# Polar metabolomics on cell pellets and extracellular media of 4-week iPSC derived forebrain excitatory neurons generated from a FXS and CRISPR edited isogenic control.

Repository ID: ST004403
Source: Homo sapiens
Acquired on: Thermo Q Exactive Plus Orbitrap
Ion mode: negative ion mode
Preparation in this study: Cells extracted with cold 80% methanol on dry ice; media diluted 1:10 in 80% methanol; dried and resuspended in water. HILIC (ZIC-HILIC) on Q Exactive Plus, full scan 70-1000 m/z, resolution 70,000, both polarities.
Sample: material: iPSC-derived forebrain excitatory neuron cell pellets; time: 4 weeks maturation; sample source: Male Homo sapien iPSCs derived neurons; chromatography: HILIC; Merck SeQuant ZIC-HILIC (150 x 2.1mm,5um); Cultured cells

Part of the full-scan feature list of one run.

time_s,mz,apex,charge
451,237.124,9.9e5,1
451,195.810,8.4e5,-
451,164.835,5.9e5,-
451,88.003,5.3e5,-
451,199.804,5.0e5,-
451,146.045,4.8e5,-
452,275.054,5.4e5,1
453,215.032,6.7e6,1
453,226.996,6.7e6,1
453,292.073,1.2e6,-
453,129.018,1.0e6,-
453,75.007,9.3e5,-
453,176.009,7.7e5,-
453,191.019,7.6e5,-
453,226.012,5.9e5,1
453,111.008,5.3e5,-
454,89.023,2.7e6,-
454,142.050,2.1e6,1
454,130.050,1.2e6,-
454,142.998,1.1e6,-
454,242.080,1.3e6,-
456,106.040,5.9e6,-
456,107.035,2.5e6,-
456,132.056,1.6e6,-
456,109.040,1.2e6,-
456,83.024,1.0e6,-
456,91.029,7.4e5,-
456,148.051,6.9e5,-
456,118.040,6.3e5,-
456,157.051,6.0e5,-
456,122.035,5.8e5,-
456,121.051,5.6e5,-
456,171.067,5.2e5,-
456,163.061,4.8e5,-
457,74.023,8.7e6,-
457,145.051,1.2e6,-
457,131.035,6.5e5,-
457,136.051,5.9e5,-
457,134.035,5.5e5,-
458,195.050,2.3e7,1
459,322.095,1.2e6,-
460,118.050,1.3e8,1
460,130.086,5.9e6,-
460,72.008,1.9e6,-
460,245.095,3.4e6,1
460,244.099,8.5e5,1
461,259.091,1.4e6,1
461,112.050,1.4e6,-
461,173.008,1.2e6,1
461,165.040,9.0e5,-
461,119.047,4.9e5,-
463,139.984,1.7e7,1
463,142.998,1.5e6,-
463,298.114,1.3e6,1
463,375.154,9.6e5,1
463,310.078,6.5e5,1
463,271.103,7.5e5,1
466,88.039,1.3e7,-
467,94.979,6.8e6,-
467,106.040,3.3e6,1
467,107.035,1.8e6,-
467,131.035,4.8e5,-
468,130.050,6.3e6,1
468,130.061,4.5e6,1
468,283.114,7.8e5,1
468,121.028,6.4e5,-
468,78.958,5.4e5,-
470,88.039,2.0e7,1
470,387.165,2.4e6,1
470,256.096,2.9e6,1
471,171.006,1.1e7,1
471,318.096,5.3e6,1
471,226.048,5.8e5,1
473,175.024,4.1e6,-
473,197.021,2.2e6,1
473,108.011,6.8e5,-
473,78.958,6.4e5,-
474,83.024,1.1e6,-
474,91.029,6.5e5,-
474,82.028,5.0e5,-
475,112.050,1.0e7,-
476,402.165,1.2e6,1
476,313.113,5.8e5,-
477,154.061,2.0e7,1
477,193.035,1.7e6,1
477,121.028,1.0e6,-
477,76.969,8.8e5,-
477,365.116,6.7e5,1
477,160.081,4.9e5,-
478,161.045,7.8e6,-
478,175.024,7.6e6,1
478,127.050,6.9e6,1
478,165.018,1.2e6,-
478,101.023,8.4e5,-
478,144.066,6.4e5,-
478,381.111,6.0e5,1
478,147.065,5.5e5,-
478,87.007,5.4e5,-
478,126.002,5.1e5,-
480,145.061,8.8e7,-
480,131.045,2.1e6,-
480,115.075,4.8e5,-
481,124.006,1.7e7,1
481,202.072,2.9e6,1
481,107.035,1.3e6,-
481,109.040,1.1e6,1
483,108.011,5.2e6,1
483,146.064,4.8e6,-
483,276.064,6.5e5,-
484,450.129,1.0e6,1
485,466.124,2.5e6,1
487,188.056,1.4e7,1
487,487.179,1.8e6,1
487,662.103,1.4e6,1
487,114.018,9.0e5,-
487,146.058,8.2e5,-
487,431.092,6.1e5,1
487,145.055,5.2e5,-
488,130.086,4.7e6,-
488,89.023,2.0e6,-
488,540.055,1.6e6,1
488,167.043,5.3e5,-
490,341.109,2.2e6,1
490,109.040,1.0e6,-
490,121.040,7.0e5,1
491,102.055,2.8e6,-
491,106.040,2.2e6,-
491,76.969,7.3e5,-
491,80.964,7.0e5,-
491,145.051,6.3e5,-
491,104.034,6.0e5,-
491,132.056,6.0e5,-
492,131.045,1.8e6,1
494,88.039,3.2e6,-
494,78.958,9.9e5,-
495,108.011,1.7e6,-
497,161.045,9.2e6,1
497,102.055,4.4e6,-
497,99.044,9.6e5,-
498,74.023,3.9e6,-
498,114.018,2.8e6,-
498,106.040,2.3e6,-
498,89.023,1.8e6,-
500,96.968,3.5e6,-
501,130.086,4.5e6,-
501,173.965,5.0e5,-
502,114.055,3.1e6,-
502,112.039,1.7e6,-
502,174.032,1.4e6,-
502,174.029,5.8e5,-
504,306.077,2.1e7,1
504,94.979,6.9e6,-
504,174.046,1.2e6,-
504,168.027,4.8e5,-
505,107.035,2.4e6,-
505,89.023,1.7e6,-
505,174.047,1.7e6,-
505,109.040,1.4e6,-
505,132.056,1.1e6,-
505,145.051,1.1e6,-
505,83.024,9.7e5,-
505,91.029,6.8e5,-
505,174.056,6.2e5,-
505,122.035,5.8e5,-
505,121.051,5.7e5,-
505,120.056,5.1e5,-
505,133.051,5.0e5,-
507,102.055,8.1e6,1
507,96.968,5.6e6,-
507,156.029,2.7e6,-
507,174.032,2.3e6,-
507,76.969,8.9e5,-
508,78.958,2.9e6,-
509,174.025,1.1e6,-
511,74.023,1.8e7,1
511,174.033,2.2e6,-
511,173.965,6.8e5,-
512,146.045,6.4e7,1
512,104.034,2.2e7,1
512,132.029,9.4e6,-
512,94.979,6.1e6,-
512,89.023,1.8e6,-
512,122.984,6.9e5,-
512,116.045,5.6e5,-
512,304.115,4.8e5,-
514,128.034,2.4e7,1
514,329.112,5.7e5,1
515,174.040,3.6e8,1
515,130.050,2.5e7,1
515,96.968,1.2e7,-
515,214.048,1.1e7,1
515,114.018,5.8e6,1
515,78.958,5.6e6,-
515,156.029,3.8e6,1
515,115.002,2.8e6,1
515,175.037,1.5e6,-
515,118.050,1.4e6,-
517,88.039,8.4e6,1
517,130.086,4.6e6,-
517,112.039,2.7e6,1
518,89.023,1.9e6,-
518,168.042,1.2e6,-
518,228.064,5.6e5,-
519,182.058,1.1e7,1
519,244.059,6.2e6,1
519,122.984,1.4e6,-
519,152.011,9.9e5,-
519,95.960,9.5e5,-
519,280.036,6.9e5,1
519,131.034,6.6e5,-
522,160.061,7.1e6,1
522,142.050,3.6e6,1
522,93.033,5.4e5,-
522,174.056,5.0e5,-
525,94.979,4.8e6,-
526,132.029,2.4e7,1
526,130.086,5.3e6,-
526,116.071,4.1e6,-
526,114.055,3.5e6,-
526,76.969,7.1e5,-
528,106.040,2.3e6,1
528,107.035,1.3e6,-
528,300.049,9.1e5,1
528,83.024,6.8e5,-
528,145.051,6.4e5,-
529,194.012,4.0e6,1
531,88.039,4.1e6,-
532,118.050,7.7e5,-
534,117.018,2.2e6,-
534,107.035,1.1e6,-
535,132.056,5.5e5,-
536,426.023,7.5e5,1
538,78.958,4.0e6,-
538,101.023,9.3e5,-
539,210.028,5.1e6,1
539,147.029,4.4e6,1
539,117.018,2.9e6,1
539,421.065,6.1e5,1
540,606.075,3.0e6,1
541,129.018,1.9e6,1
542,112.050,6.5e6,1
542,94.979,4.6e6,-
544,87.007,1.3e6,-
545,191.019,2.1e6,1
545,101.023,1.5e6,1
545,111.008,5.3e5,1
547,145.013,1.6e6,1
547,173.008,5.6e5,1
547,209.030,4.8e5,-
548,167.996,5.1e5,-
549,96.968,1.1e7,-
554,106.040,2.6e6,-
554,107.035,1.5e6,-
554,109.040,8.6e5,-
554,132.056,5.5e5,-
554,145.051,5.1e5,-
554,98.973,5.0e5,-
557,140.011,7.7e6,1
557,193.035,2.6e6,1
557,89.023,1.6e6,-
558,78.958,4.3e7,-
558,237.989,1.3e6,-
559,96.968,1.3e8,-
559,158.924,3.3e6,-
561,89.023,1.8e6,-
561,98.973,1.3e6,-
562,334.880,1.6e6,1
562,74.023,7.2e5,-
562,174.946,6.9e5,-
562,314.906,6.7e5,-
562,113.023,5.1e5,-
562,236.903,4.8e5,-
563,414.846,5.4e6,1
564,96.968,1.6e8,1
564,78.958,6.6e7,-
564,194.946,5.9e7,1
564,176.935,5.0e7,1
564,292.924,4.2e6,-
564,128.034,3.7e6,-
564,174.040,9.1e5,-
564,107.035,7.5e5,-
564,254.913,7.4e5,-
564,390.901,5.1e5,-
565,152.995,1.5e6,-
565,512.823,1.3e6,-
565,216.928,8.6e5,-
567,134.046,9.3e5,-
567,87.007,8.5e5,-
567,80.962,5.4e5,-
568,78.958,5.8e7,-
568,130.086,3.4e6,-
568,134.016,1.1e6,-
568,277.033,6.1e5,1
569,114.055,2.6e6,-
569,210.007,1.2e6,-
569,96.965,9.6e5,-
571,115.002,3.5e6,1
572,179.055,6.0e7,1
572,133.013,2.9e7,-
572,161.045,4.0e6,1
572,135.029,8.0e5,-
574,96.968,8.0e7,-
574,94.979,2.7e6,-
574,106.040,2.0e6,-
574,87.007,9.9e5,-
574,125.023,6.5e5,-
574,132.056,5.8e5,-
574,225.061,5.6e5,-
575,89.023,2.2e6,1
575,221.060,9.5e5,1
575,121.028,4.8e5,-
577,78.958,2.5e7,-
577,128.034,3.1e6,-
577,96.959,5.3e5,-
584,96.968,3.8e7,-
584,130.086,4.0e6,-
584,116.071,3.0e6,-
585,78.958,1.3e7,-
587,135.029,3.6e6,1
587,94.979,2.8e6,-
587,152.985,6.6e5,-
588,106.040,1.2e6,1
588,196.012,8.4e5,-
588,207.014,5.9e5,1
588,402.995,5.5e5,1
590,74.023,6.0e5,-
590,505.989,4.7e6,1
591,565.048,2.1e6,1
591,527.958,5.3e5,1
594,78.958,7.7e6,-
598,134.046,1.2e6,1
598,74.023,5.8e5,-
601,96.968,1.4e7,-
603,101.023,6.4e5,1
603,259.023,6.9e5,1
607,128.034,2.6e6,-
608,96.008,5.9e5,-
610,151.037,5.6e5,-
610,96.959,5.6e5,-
610,303.084,3.7e7,1
610,285.073,1.2e7,1
610,401.061,6.7e6,1
610,607.175,5.3e5,1
611,109.040,8.8e5,-
611,145.051,7.7e5,-
611,146.045,6.5e5,-
616,149.008,5.7e5,-
618,401.051,2.2e6,1
620,74.023,5.2e5,-
621,289.068,1.1e6,1
621,168.980,9.9e5,1
626,78.958,2.7e6,-
629,205.035,1.4e6,1
632,96.968,5.7e6,-
632,254.991,2.3e6,1
633,130.086,3.0e6,-
634,106.040,4.0e6,-
634,83.024,1.2e6,-
634,132.056,9.6e5,1
634,91.029,7.0e5,-
634,131.035,6.2e5,-
634,138.970,5.5e5,-
642,305.069,2.4e6,2
642,611.146,1.0e7,1
643,247.057,9.0e5,-
645,131.035,5.4e5,-
646,111.008,1.9e6,-
648,96.959,3.9e6,-
650,128.034,1.8e6,-
652,96.968,3.9e6,-
653,131.035,7.4e5,-
653,136.051,5.7e5,-
655,173.008,1.9e6,1
655,129.018,1.1e6,1
656,191.019,2.9e7,1
656,85.028,6.3e5,-
658,111.008,3.0e6,-
658,83.024,1.3e6,-
659,78.958,1.7e6,-
661,136.051,7.0e5,-
663,94.979,3.3e6,-
663,175.024,5.7e5,1
668,106.040,7.3e6,-
671,107.035,3.7e6,1
671,109.040,2.5e6,-
671,145.051,1.8e6,1
671,132.056,1.8e6,1
671,91.029,1.4e6,1
671,131.035,1.2e6,1
671,148.051,1.1e6,1
671,122.035,1.1e6,1
671,136.051,9.4e5,-
671,134.035,8.8e5,-
671,92.024,8.7e5,-
671,163.062,8.5e5,1
671,118.040,7.8e5,-
671,121.051,7.8e5,-
671,90.008,7.6e5,-
671,120.056,7.5e5,-
671,157.051,7.4e5,1
